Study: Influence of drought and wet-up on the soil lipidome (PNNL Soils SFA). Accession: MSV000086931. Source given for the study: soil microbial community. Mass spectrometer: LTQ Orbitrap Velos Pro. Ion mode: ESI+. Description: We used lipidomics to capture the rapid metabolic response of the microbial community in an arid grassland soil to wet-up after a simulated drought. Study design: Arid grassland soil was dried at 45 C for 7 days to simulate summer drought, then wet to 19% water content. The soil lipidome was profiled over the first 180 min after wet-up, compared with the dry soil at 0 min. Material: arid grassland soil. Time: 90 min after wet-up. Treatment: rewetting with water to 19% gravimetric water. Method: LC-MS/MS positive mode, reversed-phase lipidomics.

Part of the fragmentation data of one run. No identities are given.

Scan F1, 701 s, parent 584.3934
(567.346,100)
(499.262,85)
(566.518,83)
(411.179,42)
(565.523,34)
(461.334,31)
(479.314,23)
(549.361,19)
(516.345,19)
(393.245,19)
(498.202,13)
(379.197,8)
(481.353,8)
(417.324,8)
(435.398,8)
(548.498,8)
(243.162,7)
(515.358,7)
(367.200,6)
(343.194,6)
(460.535,5)
(443.279,5)

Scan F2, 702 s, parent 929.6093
(858.586,100)
(479.310,76)
(901.623,39)
(911.639,37)
(745.487,28)
(727.514,26)
(840.633,22)
(614.444,19)
(632.400,16)
(390.254,10)
(277.082,9)
(451.337,8)
(816.576,6)
(249.118,5)
(469.372,4)
(461.255,3)
(653.505,3)
(800.656,2)
(840.019,2)

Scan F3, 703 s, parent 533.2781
(465.315,100)
(515.400,46)
(409.226,16)
(397.229,8)
(399.255,8)
(177.004,7)
(477.333,7)
(463.413,7)
(514.509,7)
(275.097,6)
(497.500,5)
(331.227,5)
(447.239,4)
(343.230,4)
(411.224,4)
(339.323,3)
(407.363,3)
(283.206,3)
(481.384,3)
(277.101,3)
(475.308,2)
(391.117,2)

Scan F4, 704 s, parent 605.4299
(547.335,100)
(587.491,41)
(588.459,10)
(586.763,9)
(537.300,4)
(569.463,4)
(549.377,4)
(559.469,3)

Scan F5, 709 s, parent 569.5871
(285.263,100)
(551.454,79)
(286.263,59)
(284.280,52)
(501.348,48)
(483.352,12)
(533.419,10)
(552.413,10)
(513.313,10)
(365.198,6)
(445.310,5)
(481.320,5)
(550.819,5)
(499.361,5)
(427.345,5)
(537.326,4)
(433.299,4)
(500.387,4)
(431.263,4)
(377.214,3)
(293.173,3)
(357.191,3)

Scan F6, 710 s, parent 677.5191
(564.403,100)
(578.417,27)
(546.442,19)
(659.514,18)
(231.132,16)
(344.236,14)
(447.354,13)
(560.485,5)
(658.712,4)
(565.142,4)
(649.567,3)
(641.491,3)
(213.091,3)
(465.378,2)

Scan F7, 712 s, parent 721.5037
(703.536,100)
(653.290,31)
(702.598,17)
(619.461,15)
(685.636,13)
(581.428,10)
(704.358,9)
(665.408,7)
(637.393,6)
(663.439,5)
(597.301,5)
(693.603,3)
(675.613,3)
(585.483,3)
(661.586,3)
(513.294,3)
(563.256,3)
(679.663,3)
(635.470,2)
(427.136,2)
(409.329,2)
(569.402,2)

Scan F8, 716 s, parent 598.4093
(513.250,100)
(581.386,76)
(580.518,46)
(411.193,31)
(461.266,20)
(393.231,16)
(479.345,13)
(579.588,11)
(435.332,6)
(563.362,6)
(443.290,6)
(562.451,5)
(530.396,4)
(495.389,4)
(417.404,4)
(447.268,4)
(537.488,3)
(514.114,3)
(433.396,3)
(243.116,3)
(367.304,3)
(191.127,3)

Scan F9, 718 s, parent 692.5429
(579.486,100)
(578.453,56)
(674.615,53)
(561.475,14)
(560.432,12)
(673.587,10)
(245.135,10)
(447.386,8)
(358.274,7)
(448.371,6)
(664.553,6)
(656.600,5)
(675.600,5)
(359.328,4)
(246.130,4)
(551.500,3)
(227.023,3)

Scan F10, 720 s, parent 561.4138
(177.027,100)
(543.433,20)
(144.975,10)
(493.362,5)
(542.681,3)
(367.298,3)

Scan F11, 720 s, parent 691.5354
(578.447,100)
(560.492,13)
(245.171,10)
(673.577,9)
(447.410,8)
(358.296,7)
(663.525,4)
(550.432,3)
(465.375,2)
(227.139,2)

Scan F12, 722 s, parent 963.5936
(513.261,100)
(892.526,84)
(935.588,56)
(761.477,30)
(779.449,28)
(945.652,27)
(614.400,26)
(874.526,25)
(632.371,20)
(424.235,19)
(311.092,15)
(451.370,11)
(283.102,10)
(495.210,8)
(469.344,7)
(918.558,4)
(816.549,4)
(834.569,3)
(800.599,3)
(540.383,3)
(944.957,3)
(703.543,3)

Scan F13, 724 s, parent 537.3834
(469.341,100)
(468.370,34)
(519.438,22)
(413.301,10)
(401.255,9)
(467.404,8)
(343.222,7)
(412.294,6)
(342.255,5)
(400.304,5)
(345.235,5)
(344.213,5)
(278.155,3)
(277.208,3)
(481.414,3)
(451.419,2)
(399.316,2)
(341.312,2)
(411.283,2)
(347.274,2)

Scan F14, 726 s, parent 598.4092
(513.279,100)
(580.513,64)
(581.416,53)
(411.231,23)
(479.340,12)
(461.245,11)
(393.231,10)
(579.541,10)
(447.312,6)
(530.370,5)
(563.443,5)
(435.380,5)
(562.621,5)
(405.341,5)
(503.115,5)
(495.375,4)
(343.201,3)
(417.316,3)
(367.215,3)
(135.130,3)
(570.541,3)
(514.192,3)

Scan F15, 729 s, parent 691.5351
(578.423,100)
(245.137,15)
(560.453,15)
(358.264,9)
(447.397,9)
(673.564,5)
(663.606,3)
(227.123,3)
(550.596,3)
(579.123,2)
(465.365,2)

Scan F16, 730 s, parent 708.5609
(690.529,100)
(691.655,20)
(663.630,13)
(640.457,13)
(672.668,9)
(650.546,5)
(652.457,5)
(673.536,5)
(662.955,4)
(607.427,4)
(346.262,3)
(664.628,3)
(546.584,3)
(606.343,3)
(620.377,3)
(428.347,3)
(584.404,2)
(651.750,2)
(645.562,2)
(646.583,2)

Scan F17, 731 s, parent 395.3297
(395.332,100)
(377.319,18)
(311.236,11)
(293.226,6)
(159.116,5)
(145.101,4)
(269.226,4)
(147.116,3)
(269.189,3)
(307.241,3)
(251.179,3)
(325.252,3)
(213.163,2)
(133.101,2)
(173.132,2)
(161.132,2)
(109.101,2)
(253.194,2)
(255.210,2)
(95.085,2)
(335.272,2)
(199.148,2)

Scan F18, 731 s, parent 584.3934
(567.427,100)
(499.331,82)
(566.701,58)
(411.278,50)
(461.334,41)
(393.281,31)
(479.336,28)
(565.631,17)
(549.417,14)
(343.232,14)
(481.349,13)
(498.468,13)
(443.353,12)
(417.418,10)
(516.380,8)
(523.437,8)
(431.353,8)
(435.449,8)
(135.043,7)
(332.261,6)
(433.330,6)
(415.348,5)

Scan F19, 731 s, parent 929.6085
(858.554,100)
(479.274,95)
(901.636,59)
(911.599,45)
(745.504,35)
(727.503,33)
(840.575,31)
(632.412,22)
(614.431,20)
(390.197,18)
(277.073,13)
(451.443,10)
(816.542,10)
(469.374,6)
(249.068,6)
(461.256,5)
(893.689,4)
(861.639,4)
(653.487,3)
(912.617,3)
(800.645,3)
(859.498,3)

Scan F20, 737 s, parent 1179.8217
(1179.812,100)
(445.749,10)
(470.104,8)
(165.020,8)
(542.340,7)
(249.066,7)
(421.824,7)
(405.308,7)
(773.925,7)
(185.076,7)
(1102.714,7)
(300.191,7)
(423.944,7)
(533.991,6)
(320.106,6)
(246.061,6)
(163.051,5)
(162.213,5)

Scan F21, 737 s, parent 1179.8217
(1161.829,100)
(1144.020,22)
(1147.795,22)
(1135.964,18)
(1121.811,15)
(1111.812,13)
(1162.690,10)
(1103.788,10)
(627.408,8)
(628.542,7)
(1148.902,7)
(1081.923,6)
(678.631,6)
(1146.747,6)
(620.622,6)
(767.584,6)
(1061.729,6)
(1134.635,5)
(1085.692,5)
(923.859,5)
(858.364,5)
(756.674,4)

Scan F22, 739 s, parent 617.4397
(177.033,100)
(599.497,17)
(144.952,12)
(251.049,6)
(543.455,3)
(549.401,3)
(423.395,2)

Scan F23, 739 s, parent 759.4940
(485.281,100)
(741.578,28)
(257.171,25)
(553.330,22)
(349.273,14)
(701.623,12)
(740.588,6)
(623.518,6)
(567.332,6)
(723.647,5)
(275.171,5)
(210.970,4)
(683.667,4)
(691.556,3)
(665.773,3)
(201.065,2)
(467.318,2)
(541.249,2)

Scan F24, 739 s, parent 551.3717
(533.278,100)
(358.209,19)
(359.211,19)
(277.143,15)
(483.300,11)
(409.236,11)
(357.205,10)
(427.240,9)
(293.140,8)
(292.161,6)
(135.117,6)
(275.128,5)
(341.175,5)
(465.295,5)
(397.235,5)
(483.355,5)
(427.287,5)
(343.216,5)
(291.160,4)
(339.194,4)
(347.183,4)
(342.213,4)

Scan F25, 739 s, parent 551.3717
(483.310,100)
(533.344,89)
(482.392,21)
(427.219,13)
(465.290,12)
(495.287,11)
(425.249,10)
(532.703,9)
(481.342,8)
(347.055,7)
(415.252,7)
(515.329,5)
(426.269,4)
(359.198,4)
(483.921,3)
(534.247,3)
(521.351,3)
(463.408,3)
(343.170,3)
(357.193,3)
(413.251,3)
(467.412,3)

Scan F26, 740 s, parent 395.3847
(377.274,100)
(311.199,19)
(255.116,14)
(359.331,12)
(269.177,11)
(297.192,11)
(241.117,9)
(283.114,8)
(325.221,7)
(339.247,7)
(227.072,6)
(159.151,6)
(213.087,5)
(144.993,5)
(378.330,5)
(247.243,4)
(118.091,4)
(147.040,4)
(133.126,3)
(187.113,3)
(199.104,3)
(251.178,3)

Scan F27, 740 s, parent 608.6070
(282.227,100)
(590.508,24)
(327.302,11)
(550.409,7)
(591.440,5)
(240.196,4)
(283.202,4)
(549.429,3)
(572.518,3)
(589.602,2)
(198.206,2)

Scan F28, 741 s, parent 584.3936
(566.470,100)
(542.374,61)
(541.377,48)
(565.510,43)
(516.319,35)
(567.380,32)
(499.325,22)
(411.328,13)
(515.299,12)
(498.373,11)
(461.320,11)
(479.285,10)
(548.422,9)
(393.336,9)
(549.416,6)
(500.325,6)
(443.339,5)
(332.294,5)
(448.295,5)
(482.374,5)
(460.300,4)
(343.290,4)

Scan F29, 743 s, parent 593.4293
(535.367,100)
(575.520,62)
(574.721,10)
(525.384,9)
(557.569,7)
(533.501,4)
(537.381,3)
(576.609,3)
(457.413,3)
(467.291,3)
(551.581,2)
(565.435,2)
(547.496,2)
(561.497,2)

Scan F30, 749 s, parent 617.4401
(176.997,100)
(599.486,59)
(549.317,18)
(144.981,12)
(581.459,6)
(531.482,5)
(543.457,5)
(251.158,4)
(493.391,4)
(481.287,3)
(547.430,3)
(423.439,3)
(561.512,3)
(600.560,2)

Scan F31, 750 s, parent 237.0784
(219.273,100)
(201.121,38)
(181.124,17)
(177.224,15)
(209.111,14)
(153.177,12)
(195.168,11)
(173.103,8)
(149.075,7)
(218.082,7)
(163.197,6)
(138.990,5)
(119.068,5)
(164.160,5)
(161.049,5)
(145.103,4)
(190.982,3)
(106.994,3)
(205.128,3)

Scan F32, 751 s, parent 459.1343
(237.079,100)
(163.060,21)
(221.084,13)
(355.070,10)
(281.051,7)
(266.999,4)
(149.045,4)
(285.009,3)
(299.061,3)
(147.066,2)
(181.071,2)
(239.094,2)

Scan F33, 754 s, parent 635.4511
(617.457,100)
(567.386,38)
(618.524,16)
(599.542,13)
(511.367,9)
(533.339,6)
(499.366,6)
(549.321,5)
(579.300,5)
(566.548,4)
(577.332,4)
(547.278,4)
(565.348,4)
(551.340,4)
(509.379,4)
(616.616,4)
(443.245,3)
(589.496,3)
(591.453,3)
(409.332,3)
(495.324,3)
(481.292,3)

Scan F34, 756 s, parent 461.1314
(239.046,100)
(237.039,93)
(238.051,39)
(443.380,17)
(401.358,9)
(419.318,6)
(163.058,5)
(357.166,5)
(429.360,4)
(425.499,3)
(317.340,3)
(349.304,3)
(165.065,3)
(355.177,2)

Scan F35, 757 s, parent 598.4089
(580.592,100)
(581.424,59)
(513.253,54)
(579.635,27)
(411.278,22)
(461.316,16)
(479.366,13)
(393.346,11)
(562.515,9)
(530.428,7)
(350.219,7)
(563.445,5)
(435.472,5)
(495.238,4)
(243.226,4)
(417.378,4)
(552.524,4)
(514.256,3)
(445.293,3)
(511.758,3)
(570.476,3)
(343.222,3)

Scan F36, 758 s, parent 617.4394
(176.976,100)
(144.951,13)
(251.079,10)
(599.459,4)
(543.501,3)
(423.383,3)

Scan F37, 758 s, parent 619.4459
(177.054,100)
(178.058,65)
(619.446,47)
(179.060,19)
(145.028,8)
(146.031,4)
(195.065,3)

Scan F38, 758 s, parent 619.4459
(177.014,100)
(178.029,67)
(601.486,37)
(179.032,23)
(144.999,16)
(251.051,12)
(252.067,11)
(146.058,8)
(545.443,6)
(253.136,6)
(563.388,6)
(551.448,5)
(495.344,4)
(425.494,3)
(343.273,3)
(424.413,3)
(146.977,2)
(583.587,2)

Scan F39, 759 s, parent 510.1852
(237.079,100)
(239.076,83)
(238.079,33)
(313.094,4)

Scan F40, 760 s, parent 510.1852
(461.116,100)
(237.020,14)
(238.987,14)
(460.494,10)
(238.037,6)
(313.064,2)

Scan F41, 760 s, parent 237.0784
(219.143,100)
(195.098,41)
(207.016,29)
(218.178,22)
(153.011,16)
(201.061,13)
(134.863,10)
(113.094,9)
(205.000,6)

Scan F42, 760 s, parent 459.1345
(237.079,100)
(163.060,18)
(221.084,11)
(355.069,10)
(281.050,6)
(266.998,3)
(149.045,3)
(299.061,3)
(285.009,2)
(239.094,2)

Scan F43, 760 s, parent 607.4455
(549.392,100)
(589.517,42)
(588.538,24)
(352.274,8)
(551.454,5)
(353.291,4)
(571.516,3)
(334.317,2)
(481.437,2)

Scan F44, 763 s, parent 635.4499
(617.492,100)
(567.501,21)
(618.490,13)
(599.643,8)
(511.284,7)
(579.471,6)
(577.459,4)
(547.428,4)
(551.408,4)
(499.371,3)
(565.516,3)
(549.464,3)
(441.467,3)
(626.816,3)
(509.448,3)
(409.452,2)
(566.599,2)

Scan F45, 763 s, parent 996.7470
(978.785,100)
(996.752,52)
(979.796,28)
(978.118,25)
(960.702,18)
(961.743,14)
(964.488,12)
(928.602,11)
(927.584,6)
(920.860,5)
(700.757,5)
(718.259,4)
(922.792,4)
(910.733,4)
(936.782,4)
(943.048,4)
(938.809,3)
(952.807,3)
(788.244,3)
(883.738,3)
(953.848,3)
(929.686,3)

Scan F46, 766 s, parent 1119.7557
(571.342,100)
(1101.802,18)
(1083.872,3)
(503.400,2)

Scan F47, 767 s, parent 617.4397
(177.016,100)
(144.979,14)
(251.033,10)
(599.481,9)
(543.458,4)
(423.415,3)

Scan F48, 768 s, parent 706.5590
(688.642,100)
(687.674,81)
(670.600,11)
(689.711,7)
(427.440,6)
(669.604,5)
(453.398,4)
(509.396,4)
(593.522,4)
(425.352,3)

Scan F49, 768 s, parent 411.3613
(393.320,100)
(289.164,37)
(355.180,24)
(327.170,9)
(392.464,9)
(271.145,8)
(341.231,7)
(394.414,7)
(375.390,6)
(157.036,6)
(285.142,5)
(275.180,4)
(287.122,4)
(383.357,4)
(295.221,4)
(365.350,4)
(191.093,4)
(301.223,3)
(351.394,3)
(163.169,3)
(253.274,3)
(229.263,3)

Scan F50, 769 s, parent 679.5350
(566.425,100)
(548.425,13)
(661.569,13)
(245.122,12)
(435.338,8)
(358.269,8)
(660.804,5)
(651.513,4)
(227.121,3)
(567.160,2)
(662.531,2)
(538.510,2)
(453.326,2)

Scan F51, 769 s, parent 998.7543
(980.783,100)
(966.756,22)
(979.834,21)
(981.732,14)
(962.648,11)
(720.454,9)
(963.737,7)
(940.663,6)
(930.767,5)
(970.550,5)
(719.349,5)
(954.824,5)
(929.627,5)
(965.994,4)
(942.611,4)
(912.801,4)
(945.877,3)
(885.695,3)
(922.902,3)
(899.797,3)
(953.841,3)
(934.364,3)

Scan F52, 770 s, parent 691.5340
(578.423,100)
(673.569,41)
(592.427,31)
(672.788,17)
(560.442,17)
(231.111,11)
(461.364,9)
(344.248,8)
(655.533,6)
(663.581,4)
(245.128,4)
(574.528,4)
(447.294,3)
(358.245,3)
(623.509,3)
(550.512,3)
(674.478,3)
(633.527,2)
(635.361,2)
(631.663,2)
(645.520,2)
(579.075,2)

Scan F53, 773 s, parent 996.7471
(978.605,100)
(996.746,39)
(979.730,22)
(960.925,15)
(964.591,11)
(965.752,9)
(961.765,8)
(928.520,7)
(952.870,5)
(942.805,4)
(910.285,3)
(927.632,3)
(953.796,3)
(968.152,3)
(936.701,3)
(933.571,3)
(920.622,3)
(959.916,3)
(834.960,3)
(911.544,3)
(947.544,3)
(938.606,3)

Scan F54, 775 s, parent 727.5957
(646.560,100)
(709.610,45)
(708.727,23)
(606.498,18)
(678.542,18)
(372.313,18)
(628.565,13)
(250.191,13)
(691.607,8)
(498.439,7)
(710.532,6)
(252.125,6)
(373.297,5)
(564.463,5)
(292.162,4)
(590.502,4)
(344.272,4)
(681.625,4)
(578.397,4)
(337.308,4)
(524.429,4)
(690.627,4)

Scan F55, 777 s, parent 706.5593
(688.561,100)
(687.603,36)
(689.567,17)
(593.551,15)
(670.655,11)
(638.466,6)
(452.347,6)
(565.571,5)
(671.761,5)
(660.786,5)
(592.575,4)
(669.734,4)

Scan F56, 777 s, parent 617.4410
(176.994,100)
(599.540,40)
(549.349,17)
(144.996,13)
(251.070,11)
(581.531,6)
(598.785,5)
(423.399,4)
(493.425,4)
(543.574,4)
(561.428,3)
(481.349,3)

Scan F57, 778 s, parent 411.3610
(393.320,100)
(289.161,26)
(355.164,19)
(341.263,9)
(287.163,9)
(392.420,8)
(375.328,7)
(327.134,7)
(271.136,6)
(394.231,5)
(343.239,5)
(269.192,5)
(383.423,5)
(365.324,4)
(285.135,4)
(275.118,4)
(299.231,4)
(253.139,4)
(323.236,3)
(367.370,3)
(163.155,3)
(257.192,3)

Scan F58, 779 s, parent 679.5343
(566.441,100)
(245.129,15)
(548.423,14)
(661.540,11)
(358.197,10)
(435.347,9)
(565.508,6)
(227.099,3)
(651.568,3)
(580.447,2)
(453.346,2)
(567.118,2)

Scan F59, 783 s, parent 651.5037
(538.411,100)
(449.380,26)
(633.555,20)
(520.410,14)
(583.380,10)
(316.210,8)
(203.083,7)
(623.427,5)
(421.365,2)
(615.461,2)
(185.095,2)

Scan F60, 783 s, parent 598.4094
(580.558,100)
(581.434,60)
(513.273,49)
(411.280,20)
(579.562,17)
(332.226,14)
(393.229,14)
(461.315,13)
(479.358,11)
(563.418,10)
(562.494,9)
(516.574,6)
(495.389,6)
(445.289,5)
(443.363,5)
(343.230,5)
(417.387,5)
(435.372,5)
(537.469,4)
(410.462,4)
(469.400,3)
(553.438,3)

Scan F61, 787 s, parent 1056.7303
(661.373,100)
(643.380,42)
(1038.696,35)
(592.418,6)
(891.692,5)
(625.285,3)
(675.317,3)
(679.249,3)
(873.714,3)
(1039.582,2)
(1020.923,2)

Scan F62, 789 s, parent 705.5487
(592.474,100)
(687.617,23)
(574.501,14)
(245.170,13)
(461.405,9)
(358.261,8)
(686.662,5)
(677.627,4)
(564.564,3)
(669.624,3)
(479.361,2)
(227.147,2)

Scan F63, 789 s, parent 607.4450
(589.542,100)
(549.391,63)
(588.579,41)
(551.387,10)
(565.540,7)
(571.526,7)
(561.492,6)
(352.283,5)
(539.449,4)
(560.517,4)
(481.487,3)
(353.231,3)
(590.634,3)
(483.362,2)
(467.355,2)
(537.433,2)
(579.624,2)
(575.438,2)
